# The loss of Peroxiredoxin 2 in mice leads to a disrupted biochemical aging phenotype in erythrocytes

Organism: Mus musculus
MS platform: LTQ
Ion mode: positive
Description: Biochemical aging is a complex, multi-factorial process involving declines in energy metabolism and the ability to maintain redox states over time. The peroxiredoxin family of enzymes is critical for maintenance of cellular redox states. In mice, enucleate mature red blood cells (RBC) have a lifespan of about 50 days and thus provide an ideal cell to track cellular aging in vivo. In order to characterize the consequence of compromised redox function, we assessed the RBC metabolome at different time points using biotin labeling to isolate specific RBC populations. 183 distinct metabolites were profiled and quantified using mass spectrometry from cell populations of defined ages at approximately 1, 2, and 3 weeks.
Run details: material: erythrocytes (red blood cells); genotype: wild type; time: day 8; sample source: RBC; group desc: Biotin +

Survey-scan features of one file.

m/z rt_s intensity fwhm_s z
722.8 284 3.7e4 2 1
581.9 284 3.4e4 2 -
583.8 284 2.1e4 2 -
289.1 284 1.5e4 7 -
144.2 284 1.5e4 45 -
320.1 284 1.0e4 8 -
688.1 284 9.7e3 5 -
738.1 284 6.3e4 2 -
810.9 284 5.4e4 3 -
739.1 284 5.4e4 2 -
104.2 284 5.3e4 3 -
229.1 284 4.6e4 5 -
580.5 284 4.6e4 3 -
273.2 284 3.8e4 4 -
453.9 284 3.5e4 10 1
359.3 284 3.3e4 2 -
271.1 284 2.9e4 2 -
725.2 284 2.8e4 1 -
431.2 284 2.8e4 2 -
343.3 284 2.3e4 4 -
590.4 284 2.2e4 3 -
719.5 284 1.9e4 2 -
432.2 284 1.6e4 3 -
495.5 284 1.6e4 2 -
428.1 284 1.4e4 2 -
434.2 284 1.4e4 2 -
344.2 284 1.4e4 3 -
505.4 284 1.3e4 2 -
362.0 284 1.2e4 7 -
357.2 284 1.2e4 2 -
422.7 284 1.1e4 3 -
311.3 284 1.1e4 5 -
421.2 284 1.1e4 2 -
468.0 284 1.1e4 4 -
504.7 284 9.3e3 2 -
408.3 284 9.1e3 2 -
592.5 284 5.8e4 2 -
599.4 284 5.4e4 2 -
605.2 284 4.5e4 2 1
580.0 284 3.7e4 2 1
589.1 284 3.0e4 3 -
740.8 284 2.6e4 4 1
736.9 284 2.0e4 2 -
489.3 285 5.7e4 2 1
600.5 285 4.8e4 2 -
608.4 285 4.6e4 3 -
598.1 285 4.1e4 3 -
589.4 285 2.9e4 2 -
467.0 285 1.8e4 4 -
476.3 285 1.1e4 9 -
503.0 285 9.6e3 3 -
760.2 285 7.2e4 2 1
762.6 285 5.2e4 1 -
601.3 285 4.7e4 2 1
606.9 285 3.7e4 2 -
749.5 285 3.2e4 2 -
751.7 285 2.8e4 3 -
513.3 285 2.5e4 2 -
747.1 285 2.2e4 3 -
768.2 285 1.8e4 3 -
514.4 285 1.8e4 3 -
759.0 285 1.7e4 2 -
764.9 285 1.4e4 3 -
378.2 285 1.2e4 3 -
774.4 285 1.1e4 2 -
610.2 286 4.8e4 3 -
510.3 286 2.3e4 2 -
609.8 286 1.9e4 3 -
520.8 286 1.9e4 3 -
353.2 286 1.1e4 2 -
517.1 286 1.1e4 4 -
619.3 286 5.6e4 2 -
624.5 286 5.4e4 2 -
627.8 286 5.0e4 3 -
521.4 286 4.4e4 2 1
524.7 286 2.5e4 2 -
523.4 286 2.0e4 2 -
512.3 286 1.9e4 3 -
525.4 286 1.7e4 2 -
518.0 286 1.4e4 2 -
636.0 286 7.8e4 2 -
644.3 286 7.4e4 3 -
533.3 286 6.5e4 2 -
636.8 286 6.2e4 2 -
794.5 286 6.1e4 2 -
637.6 286 5.3e4 2 -
307.2 286 5.1e4 2 -
641.2 286 5.0e4 2 1
795.8 286 4.3e4 3 -
788.8 286 3.3e4 1 1
336.6 286 1.7e4 5 -
539.2 286 1.6e4 3 -
539.8 287 7.6e4 1 1
642.1 287 6.9e4 2 -
806.3 287 6.3e4 1 -
810.6 287 5.4e4 2 -
806.9 287 3.3e4 3 -
329.2 287 2.9e4 4 -
308.2 287 2.2e4 2 -
453.1 287 9.5e3 2 -
653.1 287 7.9e4 2 -
546.7 287 7.6e4 2 -
827.4 287 7.3e4 2 1
552.5 287 6.8e4 3 -
821.8 287 4.7e4 2 1
802.1 287 2.7e4 2 -
813.1 287 2.4e4 2 -
780.0 287 2.0e4 2 -
260.0 287 1.9e4 2 -
386.3 287 8.9e3 9 -
832.7 288 5.2e4 2 1
177.0 288 4.8e4 75 -
824.7 288 2.7e4 2 -
820.3 288 2.2e4 2 -
831.1 288 1.9e4 2 -
288.1 288 1.8e4 4 -
310.2 288 1.5e4 2 -
140.2 288 1.2e4 9 -
389.5 288 1.1e4 4 -
255.4 288 5.8e4 2 -
869.2 288 5.8e4 2 -
841.9 288 5.5e4 3 -
835.1 288 4.2e4 2 -
839.8 288 4.1e4 3 -
266.2 288 3.8e4 2 -
560.1 288 3.8e4 4 -
412.1 288 2.7e4 2 -
409.6 288 1.9e4 4 -
287.1 288 1.7e4 5 -
871.7 288 7.6e4 3 1
680.6 288 7.1e4 3 -
272.1 288 6.5e4 2 -
686.6 288 5.0e4 3 -
809.1 288 1.6e4 4 -
384.6 288 1.4e4 3 -
877.3 289 7.2e4 2 -
413.2 289 1.6e4 10 -
855.8 289 3.4e4 3 -
890.6 289 2.2e4 2 -
276.1 289 1.6e4 3 -
321.3 289 1.2e4 4 -
342.1 289 1.0e4 3 -
340.3 289 9.8e3 3 -
707.3 290 6.6e4 2 -
921.3 290 3.8e4 3 -
729.3 290 3.0e4 3 -
526.1 290 3.0e4 2 -
513.0 290 2.8e4 1 -
450.2 290 2.0e4 2 -
368.3 290 1.5e4 4 -
522.2 290 1.4e4 4 -
519.4 290 1.3e4 3 -
518.0 290 1.2e4 2 -
435.3 290 1.1e4 4 -
730.1 290 7.2e4 2 -
741.1 290 7.2e4 3 -
548.1 290 5.4e4 3 -
931.9 290 4.6e4 2 -
525.4 290 3.4e4 2 -
282.3 290 2.9e4 2 -
447.3 290 2.2e4 4 -
751.0 290 7.6e4 2 -
773.5 290 5.8e4 2 -
959.5 290 5.6e4 2 -
558.0 290 5.5e4 2 -
739.1 290 4.3e4 3 -
970.6 290 4.2e4 2 -
781.9 291 7.4e4 2 1
658.4 291 6.8e4 2 -
559.6 291 6.3e4 3 -
759.8 291 5.7e4 2 -
958.7 291 5.4e4 2 -
777.7 291 5.4e4 3 -
776.7 291 5.2e4 2 -
785.7 291 5.0e4 1 1
546.6 291 4.1e4 2 -
410.5 291 2.9e4 10 -
236.0 291 2.8e4 4 -
938.1 291 2.7e4 2 -
533.5 291 2.0e4 4 -
751.6 291 1.8e4 3 -
952.4 291 1.5e4 2 -
572.4 291 7.0e4 2 -
791.8 291 6.8e4 2 -
553.2 291 5.3e4 2 -
810.9 291 4.9e4 2 -
802.2 291 3.9e4 2 -
802.9 291 3.6e4 3 -
565.5 291 3.5e4 4 -
980.6 291 3.4e4 2 -
411.7 291 2.4e4 3 -
330.6 291 2.1e4 2 -
403.3 291 1.3e4 4 -
356.2 291 1.1e4 4 -
591.8 292 7.3e4 2 -
823.1 292 7.1e4 2 -
824.1 292 6.8e4 1 -
810.5 292 6.6e4 2 -
578.7 292 6.5e4 2 -
679.0 292 5.7e4 2 -
